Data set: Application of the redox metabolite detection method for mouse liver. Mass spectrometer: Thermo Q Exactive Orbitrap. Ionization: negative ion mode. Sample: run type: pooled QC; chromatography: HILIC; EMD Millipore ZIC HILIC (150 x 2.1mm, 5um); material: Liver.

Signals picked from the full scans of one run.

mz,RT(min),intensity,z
341.833,7.58,7.2e4,-
416.143,7.60,6.3e4,-
130.015,7.63,3.2e5,-
270.946,7.65,3.1e5,-
272.944,7.65,3.3e5,-
78.919,7.65,5.2e4,-
88.004,7.68,1.4e5,-
297.883,7.68,5.5e4,-
125.900,7.68,3.8e4,-
189.003,7.70,1.7e5,-
295.885,7.70,1.0e5,-
178.815,7.70,6.6e4,-
80.917,7.70,5.7e4,-
176.817,7.70,5.0e4,-
306.985,7.73,4.8e5,-
257.981,7.73,3.0e5,-
364.991,7.73,1.8e5,-
123.902,7.73,9.9e4,-
298.943,7.73,8.1e4,-
335.017,7.73,5.7e4,-
134.895,7.73,5.5e4,-
259.984,7.73,5.3e4,-
416.947,7.73,4.8e4,-
426.938,7.73,4.6e4,-
115.076,7.78,4.0e5,-
330.131,7.78,4.8e4,-
168.836,7.78,3.7e4,-
170.833,7.78,3.6e4,-
357.032,7.80,6.6e4,-
353.035,7.80,1.2e5,-
336.054,7.80,6.2e4,-
222.098,7.83,1.0e5,-
288.145,7.83,5.1e4,-
306.985,7.85,1.9e5,-
257.981,7.85,8.2e4,-
364.991,7.85,7.8e4,-
335.050,7.85,5.5e5,-
359.048,7.85,1.1e5,-
220.983,7.85,7.3e4,-
369.099,7.85,4.9e4,-
173.082,7.85,4.6e4,-
221.182,7.85,3.9e4,-
355.052,7.87,2.6e5,1
136.033,7.88,5.3e5,-
142.999,7.88,2.1e5,-
349.039,7.88,8.4e4,1
298.943,7.88,4.8e4,-
167.014,7.88,4.2e4,-
257.819,7.88,4.1e4,-
337.059,7.88,4.1e4,-
121.029,7.90,4.7e5,-
307.048,7.90,4.6e5,1
306.052,7.90,1.4e5,-
809.126,7.90,9.4e4,-
224.980,7.90,9.3e4,-
333.069,7.90,9.0e4,1
168.018,7.90,8.9e4,-
325.040,7.90,8.6e4,1
135.024,7.90,7.2e4,-
229.997,7.90,5.3e4,-
201.052,7.90,4.8e4,-
334.047,7.90,3.9e4,-
241.145,7.90,3.9e4,-
404.557,7.92,5.8e4,-
332.057,7.93,6.7e4,-
136.892,7.93,4.3e4,-
303.058,7.95,1.7e5,1
344.036,7.95,7.8e4,-
315.023,7.95,6.8e4,2
305.081,7.95,5.8e4,-
146.082,7.95,5.1e4,-
381.543,7.95,4.3e4,-
414.541,7.95,3.7e4,-
306.985,7.97,3.7e4,-
197.808,7.98,3.4e5,-
808.123,7.98,3.3e5,-
309.063,7.98,2.8e5,1
110.025,7.98,1.5e5,-
321.044,7.98,1.4e5,1
134.895,7.98,1.2e5,-
135.024,7.98,1.1e5,-
248.700,7.98,5.7e4,3
271.067,7.98,5.4e4,-
234.697,7.98,5.1e4,-
810.124,7.98,4.0e4,-
357.068,7.98,4.0e4,-
255.366,7.98,3.8e4,-
195.811,8.00,2.6e5,-
137.034,8.00,2.4e5,-
117.019,8.00,2.2e5,-
208.986,8.00,2.1e5,-
135.035,8.00,1.5e5,-
98.967,8.00,1.2e5,-
162.839,8.00,1.0e5,-
96.977,8.00,1.0e5,-
196.075,8.00,6.9e4,-
281.058,8.00,5.1e4,-
220.147,8.00,4.9e4,-
113.061,8.00,4.8e4,-
830.103,8.00,3.6e4,-
99.009,8.03,2.6e5,-
96.970,8.03,2.5e5,-
317.995,8.03,1.1e5,-
171.066,8.03,6.7e4,-
309.046,8.03,6.4e4,-
238.007,8.03,4.8e4,-
250.947,8.03,3.9e4,-
308.067,8.05,7.0e4,-
192.989,8.06,2.3e5,-
199.805,8.06,2.0e5,-
239.004,8.06,1.4e5,-
160.842,8.06,1.0e5,-
338.973,8.06,9.1e4,1
210.983,8.06,8.4e4,-
173.093,8.06,8.1e4,-
194.986,8.06,7.7e4,-
320.998,8.06,6.8e4,-
214.996,8.06,4.6e4,-
293.049,8.08,3.8e5,1
132.868,8.08,2.4e5,-
75.009,8.08,2.1e5,-
313.023,8.08,1.5e5,-
245.114,8.08,1.5e5,1
134.865,8.08,1.4e5,-
135.034,8.08,1.4e5,-
318.987,8.08,7.5e4,-
136.863,8.08,7.0e4,-
106.996,8.08,6.8e4,-
323.060,8.08,6.0e4,-
201.802,8.08,4.0e4,-
323.043,8.08,4.0e4,-
228.009,8.08,3.6e4,-
345.068,8.10,4.2e4,-
87.045,8.11,1.8e5,-
135.025,8.11,1.5e5,-
335.043,8.11,1.4e5,-
226.012,8.11,9.4e4,-
102.056,8.11,8.9e4,-
180.989,8.11,4.6e4,-
298.943,8.11,4.6e4,-
334.992,8.11,4.5e4,-
403.063,8.11,3.9e4,-
115.076,8.13,4.1e5,-
157.012,8.13,1.4e5,-
125.900,8.13,3.9e4,-
315.057,8.16,6.8e4,-
197.004,8.16,4.8e4,-
121.030,8.18,4.3e5,-
157.037,8.18,1.2e5,-
146.018,8.18,1.1e5,-
546.958,8.20,8.8e4,-
267.025,8.20,3.7e4,-
285.536,8.21,2.8e5,-
306.985,8.21,1.3e5,-
323.079,8.21,7.0e4,-
437.026,8.23,1.2e5,1
425.569,8.23,8.4e4,-
286.038,8.25,6.7e4,-
594.063,8.26,8.0e4,1
134.047,8.28,1.4e5,-
96.977,8.28,7.8e4,-
144.006,8.28,6.6e4,-
122.968,8.28,5.1e4,-
154.015,8.28,3.6e4,-
190.036,8.31,4.6e5,1
306.985,8.31,1.8e5,-
90.971,8.31,1.5e5,-
295.885,8.31,1.4e5,-
297.883,8.31,9.3e4,-
364.991,8.31,8.3e4,-
574.086,8.31,4.4e4,-
259.984,8.31,4.1e4,-
188.939,8.31,4.0e4,-
152.981,8.31,3.9e4,-
121.030,8.33,4.4e5,-
156.943,8.33,4.8e4,-
181.072,8.36,3.4e5,-
140.978,8.36,4.6e4,-
228.932,8.38,3.6e4,-
236.005,8.38,9.8e4,-
88.040,8.38,7.8e4,-
194.991,8.38,6.9e4,-
365.037,8.38,5.4e4,-
174.013,8.38,4.5e4,-
105.056,8.38,3.8e4,-
320.092,8.40,2.6e5,-
111.009,8.41,3.6e5,-
83.014,8.41,8.2e4,-
142.999,8.43,3.6e5,-
101.024,8.43,3.4e5,-
347.026,8.43,2.2e5,-
174.041,8.43,1.1e5,-
306.985,8.43,1.1e5,-
364.991,8.43,8.0e4,-
96.977,8.43,7.8e4,-
254.015,8.46,4.1e5,-
99.009,8.46,2.7e5,-
376.137,8.46,1.2e5,1
111.009,8.48,3.9e5,-
257.981,8.48,3.2e5,-
306.985,8.48,2.2e5,-
185.118,8.48,6.2e4,-
166.023,8.48,4.8e4,-
353.072,8.51,1.5e5,-
83.014,8.51,1.1e5,-
217.029,8.51,7.4e4,-
323.079,8.53,1.5e5,1
195.040,8.58,3.1e5,-
283.030,8.58,1.4e5,1
115.040,8.61,1.8e5,-
306.985,8.61,8.2e4,-
364.991,8.61,7.7e4,-
134.047,8.61,5.4e4,-
287.010,8.61,3.6e4,-
87.009,8.63,4.4e5,-
111.009,8.63,4.3e5,-
182.964,8.63,3.6e5,-
217.034,8.63,2.5e5,-
308.099,8.63,2.0e5,1
413.092,8.63,1.8e5,1
75.009,8.63,1.7e5,-
235.170,8.63,1.4e5,1
405.089,8.63,1.4e5,-
141.017,8.63,1.1e5,-
191.067,8.63,5.6e4,-
159.030,8.63,4.1e4,-
397.018,8.63,4.1e4,-
298.028,8.63,4.0e4,-
93.001,8.63,3.8e4,-
233.191,8.63,3.7e4,-
177.040,8.66,4.8e5,-
83.014,8.66,1.3e5,-
298.114,8.66,1.2e5,-
219.071,8.66,1.1e5,-
242.051,8.66,6.4e4,-
122.033,8.66,4.8e4,-
199.097,8.66,4.4e4,-
221.182,8.66,4.2e4,-
293.051,8.66,4.1e4,-
149.061,8.66,3.6e4,-
99.009,8.68,3.1e5,-
369.028,8.68,5.5e4,-
107.050,8.68,4.0e4,-
134.047,8.68,3.8e4,-
563.165,8.70,6.8e4,1
395.064,8.71,4.1e5,1
369.085,8.71,2.8e5,1
439.149,8.71,2.7e5,1
353.090,8.71,2.5e5,-
391.110,8.71,2.4e5,1
101.061,8.71,2.3e5,-
299.025,8.71,1.5e5,-
306.985,8.71,1.3e5,-
176.044,8.71,1.0e5,-
339.074,8.71,1.0e5,-
364.991,8.71,1.0e5,-
394.068,8.71,8.6e4,-
388.082,8.71,8.4e4,-
287.010,8.71,7.3e4,-
368.089,8.71,6.8e4,-
352.094,8.71,6.3e4,-
394.080,8.71,5.9e4,-
84.991,8.71,5.1e4,-
412.091,8.71,5.0e4,-
413.075,8.71,4.8e4,1
282.033,8.71,4.4e4,-
663.153,8.71,4.1e4,-
335.016,8.71,4.1e4,-
687.106,8.71,4.1e4,-
312.172,8.71,3.9e4,-
249.171,8.71,3.9e4,-
357.068,8.71,3.8e4,-
331.088,8.73,5.7e4,-
118.051,8.73,5.0e5,-
215.033,8.73,4.4e5,1
366.109,8.73,3.5e5,-
95.980,8.73,1.8e5,-
195.063,8.73,1.5e5,-
310.102,8.73,1.4e5,1
373.082,8.73,1.3e5,-
143.071,8.73,1.3e5,-
153.017,8.73,1.0e5,-
348.025,8.73,9.3e4,1
331.092,8.73,7.4e4,-
421.587,8.73,6.4e4,-
326.188,8.73,6.0e4,-
195.125,8.73,6.0e4,-
137.036,8.73,5.7e4,-
463.093,8.73,5.3e4,-
194.082,8.73,5.1e4,-
103.999,8.73,4.5e4,-
212.075,8.73,4.2e4,-
96.985,8.73,3.7e4,-
254.078,8.73,3.7e4,-
686.103,8.75,1.3e5,-
685.136,8.75,5.3e4,-
76.970,8.76,2.6e5,-
359.120,8.76,2.4e5,-
261.150,8.76,1.8e5,-
143.556,8.76,1.3e5,-
273.092,8.76,1.2e5,-
163.073,8.76,8.4e4,-
305.064,8.76,7.9e4,-
334.071,8.76,6.5e4,-
181.029,8.76,5.9e4,-
221.047,8.76,5.4e4,-
231.098,8.76,4.0e4,-
155.059,8.76,3.7e4,-
547.168,8.78,1.6e5,-
331.051,8.78,6.5e4,-
546.172,8.78,4.3e4,-
331.555,8.78,4.9e5,2
227.992,8.78,2.3e5,-
383.047,8.78,1.3e5,1
206.031,8.78,1.2e5,-
334.126,8.78,9.1e4,-
125.001,8.78,8.6e4,-
270.003,8.78,6.9e4,-
151.527,8.78,5.3e4,-
123.009,8.78,4.3e4,-
96.009,8.78,3.8e4,-
328.079,8.78,3.6e4,-
397.080,8.80,8.1e4,1
88.040,8.81,4.7e5,-
365.052,8.81,2.2e5,1
341.073,8.81,6.9e4,-
111.045,8.81,4.8e4,-
143.046,8.81,4.3e4,-
360.123,8.81,4.2e4,-
96.960,8.81,4.0e4,-
542.061,8.81,3.8e4,-
364.991,8.83,1.1e5,-
313.061,8.83,4.1e4,-
121.029,8.83,5.0e5,-
362.078,8.83,3.6e5,-
378.073,8.83,3.3e5,-
149.046,8.83,1.7e5,-
229.988,8.83,1.1e5,-
349.059,8.83,8.5e4,-
310.126,8.83,7.6e4,-
529.086,8.83,5.9e4,-
162.049,8.83,5.8e4,-
401.058,8.83,4.2e4,-
352.077,8.83,3.9e4,-
112.012,8.83,3.7e4,-
306.985,8.86,2.8e5,-
257.981,8.86,1.7e5,-
570.998,8.86,1.0e5,-
223.028,8.86,9.9e4,-
174.962,8.86,9.6e4,-
135.045,8.86,7.4e4,-
339.057,8.86,5.3e4,-
366.040,8.86,4.2e4,-
151.076,8.86,3.7e4,-
478.068,8.88,8.1e4,1
87.045,8.88,1.9e5,-
130.051,8.88,9.1e4,-
84.009,8.88,9.1e4,-
372.031,8.88,8.1e4,-
194.991,8.88,6.6e4,-
603.084,8.88,5.1e4,-
242.221,8.88,4.2e4,-
127.040,8.88,4.1e4,-
96.985,8.88,3.9e4,-
500.051,8.88,3.8e4,-
175.014,8.91,5.3e5,-
165.019,8.91,5.1e5,-
117.019,8.91,3.4e5,-
131.035,8.91,3.3e5,-
365.036,8.91,3.0e5,-
175.037,8.91,2.7e5,-
130.062,8.91,1.6e5,-
321.014,8.91,1.3e5,-
201.021,8.91,9.3e4,-
520.035,8.91,5.7e4,-
386.014,8.91,4.7e4,-
469.018,8.91,4.3e4,-
375.038,8.93,4.9e5,-
374.053,8.93,4.6e4,-
112.988,8.93,3.7e5,-
189.004,8.93,3.3e5,-
175.048,8.93,2.5e5,-
196.984,8.93,1.8e5,-
526.119,8.93,9.3e4,-
391.033,8.93,8.1e4,-
371.066,8.93,5.4e4,-
469.211,8.93,5.4e4,-
234.991,8.93,5.2e4,-
437.020,8.93,5.1e4,-
316.117,8.93,4.5e4,-
349.041,8.93,3.8e4,-
209.030,8.96,5.0e5,-
385.063,8.96,4.0e5,1
133.087,8.96,2.3e5,-
374.042,8.96,2.2e5,-
393.048,8.96,1.9e5,1
114.028,8.96,1.8e5,-
102.020,8.96,1.8e5,-
172.143,8.96,1.2e5,-
331.000,8.96,1.1e5,-
